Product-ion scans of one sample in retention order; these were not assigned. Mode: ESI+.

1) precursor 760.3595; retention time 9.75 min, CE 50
575.8790 [218]
433.4841 [249]
403.0996 [214]
326.9027 [220]
283.0695 [320]
239.1060 [1000]
118.1001 [237]

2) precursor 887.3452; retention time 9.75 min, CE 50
408.5826 [781]
247.7289 [819]
115.7840 [806]
108.0278 [1000]

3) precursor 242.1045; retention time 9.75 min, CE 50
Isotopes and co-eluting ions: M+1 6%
131.1184 [1000]
88.0760 [452]
84.0812 [331]
70.0651 [360]

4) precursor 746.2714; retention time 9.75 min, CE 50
571.5204 [597]
472.2303 [493]
445.0385 [577]
273.2015 [558]
261.0872 [1000]

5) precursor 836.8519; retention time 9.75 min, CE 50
657.4935 [394]
522.4628 [382]
332.8442 [400]
266.8398 [369]
261.0873 [741]
248.1630 [439]
239.1064 [1000]
177.8326 [338]
173.0408 [327]

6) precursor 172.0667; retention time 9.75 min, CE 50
126.1015 [635]
122.5544 [481]
105.7429 [573]
102.7151 [557]
98.6981 [546]
77.0273 [1000]
57.6718 [494]

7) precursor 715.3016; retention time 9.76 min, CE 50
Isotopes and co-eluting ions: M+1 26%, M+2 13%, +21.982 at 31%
239.1059 [1000]
131.1177 [98]
88.0755 [41]

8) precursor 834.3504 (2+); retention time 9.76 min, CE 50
240.1104 [58]
239.1369 [45]
239.1061 [1000]

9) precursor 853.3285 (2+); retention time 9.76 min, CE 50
1565.1084 [65]
613.4150 [55]
515.1520 [126]
436.8696 [64]
277.0614 [587]
239.1064 [1000]
228.0045 [61]
216.2566 [54]

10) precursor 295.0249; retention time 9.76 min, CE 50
295.0248 [1000]
293.0090 [72]
264.9768 [80]
178.0563 [71]
79.9026 [62]

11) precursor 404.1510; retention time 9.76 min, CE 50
239.1061 [1000]
227.2586 [394]
199.9317 [319]
182.7861 [346]
119.8900 [331]

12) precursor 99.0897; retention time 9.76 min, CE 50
94.5773 [898]
79.1020 [749]
53.7290 [927]
52.9731 [776]
52.9666 [846]
50.3191 [865]
43.7670 [1000]

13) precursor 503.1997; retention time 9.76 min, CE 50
265.1026 [119]
263.0839 [65]
247.0916 [1000]
239.1065 [295]
114.0723 [101]

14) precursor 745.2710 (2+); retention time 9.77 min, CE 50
1474.4834 [652]
557.2799 [442]
381.6610 [450]
277.0639 [485]
261.0885 [1000]
240.1081 [394]
201.8940 [433]

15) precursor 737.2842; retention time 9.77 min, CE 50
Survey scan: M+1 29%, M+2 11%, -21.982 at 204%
263.0847 [378]
262.0907 [146]
261.0879 [1000]
157.1339 [50]

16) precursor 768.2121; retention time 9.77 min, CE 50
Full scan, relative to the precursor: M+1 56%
530.1200 [514]
500.1093 [132]
499.0951 [98]
448.1460 [171]
390.0098 [93]
303.0326 [124]
293.0249 [384]
292.0289 [1000]
280.7145 [95]
262.0063 [495]
233.9759 [99]
157.1340 [293]
125.1071 [117]

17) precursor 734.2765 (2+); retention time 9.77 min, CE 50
830.5001 [81]
540.4771 [82]
515.1511 [620]
381.9444 [77]
344.3730 [64]
318.0801 [71]
295.0639 [105]
277.0519 [445]
239.1063 [1000]
210.2398 [80]
208.4643 [64]
194.5424 [65]
190.9526 [73]

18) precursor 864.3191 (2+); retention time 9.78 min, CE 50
706.3298 [134]
277.0612 [591]
267.4200 [113]
261.0880 [1000]
221.4520 [105]

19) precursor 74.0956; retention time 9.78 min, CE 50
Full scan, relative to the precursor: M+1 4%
74.0964 [1000]
56.0494 [11]
46.0651 [118]

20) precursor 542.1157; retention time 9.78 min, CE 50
304.0190 [1000]
303.0154 [477]
302.0078 [384]
230.1024 [404]
210.8957 [334]
151.0209 [392]
100.9956 [335]

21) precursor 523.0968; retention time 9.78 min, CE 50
523.1006 [995]
493.0860 [454]
289.0317 [988]
288.0247 [1000]
287.0153 [851]
126.0794 [528]

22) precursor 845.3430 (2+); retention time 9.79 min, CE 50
614.5425 [170]
432.8722 [171]
261.0860 [890]
257.2072 [201]
240.1043 [192]
239.1059 [1000]
180.0357 [188]

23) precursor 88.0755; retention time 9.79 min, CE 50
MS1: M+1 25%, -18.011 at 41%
88.0756 [1000]
75.0405 [134]
71.0492 [165]
70.0652 [684]
43.0179 [300]

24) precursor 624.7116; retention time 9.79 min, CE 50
248.8870 [1000]
228.4295 [998]
147.9423 [752]
71.1115 [899]
68.5351 [789]

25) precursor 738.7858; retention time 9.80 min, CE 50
263.0843 [142]
262.0907 [349]
261.0878 [1000]
157.1336 [60]

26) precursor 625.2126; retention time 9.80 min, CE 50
349.6269 [981]
343.8433 [715]
321.1609 [846]
150.2628 [1000]
88.0515 [830]

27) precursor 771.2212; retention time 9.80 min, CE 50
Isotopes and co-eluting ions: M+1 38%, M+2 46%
533.1234 [236]
336.0526 [46]
295.0251 [1000]
293.0095 [59]

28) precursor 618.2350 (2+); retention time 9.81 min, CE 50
801.7806 [437]
752.3615 [427]
664.8972 [463]
452.7625 [465]
312.3061 [423]
304.9712 [462]
291.4728 [496]
261.0871 [1000]
167.0338 [491]

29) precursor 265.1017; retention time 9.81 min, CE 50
247.0919 [1000]
169.8502 [107]
114.0723 [300]
65.0483 [109]

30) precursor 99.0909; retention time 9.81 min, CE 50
91.2793 [826]
78.6788 [841]
70.7134 [920]
60.1527 [1000]
54.4938 [822]

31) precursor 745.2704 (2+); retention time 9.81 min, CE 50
1233.2714 [782]
1180.0654 [901]
1139.1848 [834]
1121.4803 [890]
967.1754 [887]
932.1969 [915]
911.5375 [846]
763.2246 [762]
711.4553 [816]
669.3176 [750]
590.1119 [825]
468.9901 [828]
464.0879 [942]
445.4713 [847]
385.2302 [764]
370.7539 [1000]
364.6140 [733]
352.0533 [803]
311.3102 [740]
277.3531 [765]
268.4344 [876]
223.2417 [759]
212.5242 [770]
181.9639 [743]
179.8399 [892]
167.1762 [789]
164.9757 [766]
150.6230 [739]

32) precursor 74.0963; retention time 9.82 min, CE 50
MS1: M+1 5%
74.0964 [1000]
46.0651 [117]

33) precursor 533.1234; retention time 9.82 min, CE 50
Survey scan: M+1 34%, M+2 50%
533.1238 [58]
336.0526 [68]
295.0254 [1000]

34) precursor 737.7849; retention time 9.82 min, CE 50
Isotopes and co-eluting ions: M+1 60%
262.0905 [60]
261.0879 [1000]

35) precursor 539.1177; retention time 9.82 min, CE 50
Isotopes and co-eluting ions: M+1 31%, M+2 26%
539.1207 [196]
301.0182 [1000]
173.8253 [146]
86.0523 [156]

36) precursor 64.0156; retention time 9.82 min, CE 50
61.4050 [943]
61.2965 [955]
59.5914 [808]
59.4598 [912]
56.9113 [768]
56.5368 [842]
55.2562 [959]
54.0945 [884]
52.1645 [982]
50.7702 [828]
46.3903 [942]
45.7554 [838]
44.8610 [1000]
44.1480 [810]
43.9354 [762]
42.4750 [942]
40.5551 [838]

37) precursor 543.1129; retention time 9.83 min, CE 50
505.5987 [183]
306.2670 [160]
305.0158 [243]
287.0839 [246]
285.9580 [154]
283.0704 [1000]
278.9961 [175]
96.0668 [165]

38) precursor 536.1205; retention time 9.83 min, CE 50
394.0834 [456]
298.0220 [1000]
297.0247 [892]
240.0103 [389]
239.9513 [434]

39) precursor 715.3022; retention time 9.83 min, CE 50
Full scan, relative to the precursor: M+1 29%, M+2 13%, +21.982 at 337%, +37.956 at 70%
273.6299 [118]
239.1056 [1000]
226.6318 [111]
162.2320 [131]
139.9135 [121]
133.1266 [120]
125.7333 [101]

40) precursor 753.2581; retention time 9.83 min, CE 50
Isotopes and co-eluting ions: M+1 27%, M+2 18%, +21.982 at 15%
663.7838 [282]
659.4929 [299]
304.9346 [302]
277.0596 [1000]
233.0717 [282]

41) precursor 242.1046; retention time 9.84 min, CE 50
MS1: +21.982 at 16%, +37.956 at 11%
242.1051 [1000]
184.3138 [131]
132.1216 [234]
130.1853 [119]
63.7687 [153]

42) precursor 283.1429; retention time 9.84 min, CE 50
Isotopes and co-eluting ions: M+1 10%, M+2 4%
241.1043 [1000]
240.1094 [726]
220.4622 [209]
191.1296 [219]
115.5061 [224]
101.3890 [250]
86.2845 [208]

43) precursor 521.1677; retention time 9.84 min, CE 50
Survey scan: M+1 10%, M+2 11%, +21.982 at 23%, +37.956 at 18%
283.0695 [1000]
247.2908 [64]
233.4539 [58]
110.3495 [56]
92.2779 [54]
82.2702 [64]

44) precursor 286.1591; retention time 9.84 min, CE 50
241.1059 [1000]
142.9249 [673]
103.0472 [614]
51.0242 [671]

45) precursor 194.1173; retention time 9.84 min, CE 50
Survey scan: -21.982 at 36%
194.1179 [592]
135.0440 [1000]
107.0496 [275]
58.0651 [303]

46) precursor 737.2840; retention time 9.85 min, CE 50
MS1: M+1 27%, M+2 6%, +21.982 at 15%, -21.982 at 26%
673.6725 [114]
261.0879 [1000]
221.3454 [105]
83.4301 [98]
81.4020 [111]

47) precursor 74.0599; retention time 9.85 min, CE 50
74.0601 [101]
46.0651 [1000]

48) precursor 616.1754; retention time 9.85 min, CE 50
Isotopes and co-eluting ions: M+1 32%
616.1743 [1000]
557.1642 [918]
498.1535 [655]
497.1427 [498]
405.3612 [187]
324.8341 [175]
312.1942 [192]
248.1497 [232]

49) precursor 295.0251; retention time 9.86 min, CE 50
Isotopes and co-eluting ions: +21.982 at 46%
295.0255 [1000]
289.1940 [235]
153.2015 [239]
61.9625 [260]

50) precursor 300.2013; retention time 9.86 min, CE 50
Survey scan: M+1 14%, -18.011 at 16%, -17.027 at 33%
218.2862 [992]
139.1749 [1000]

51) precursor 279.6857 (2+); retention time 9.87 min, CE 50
279.6860 [1000]
158.4778 [261]
120.2396 [303]
115.1554 [268]
95.4897 [270]
94.8567 [258]
60.4745 [302]

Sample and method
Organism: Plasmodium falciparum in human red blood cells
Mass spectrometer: Thermo Orbitrap Exploris 240
Time: 8 h
Health: infected
Treatment: vehicle (DMSO)
Material: red blood cells
Strain: PfD7-GFP
This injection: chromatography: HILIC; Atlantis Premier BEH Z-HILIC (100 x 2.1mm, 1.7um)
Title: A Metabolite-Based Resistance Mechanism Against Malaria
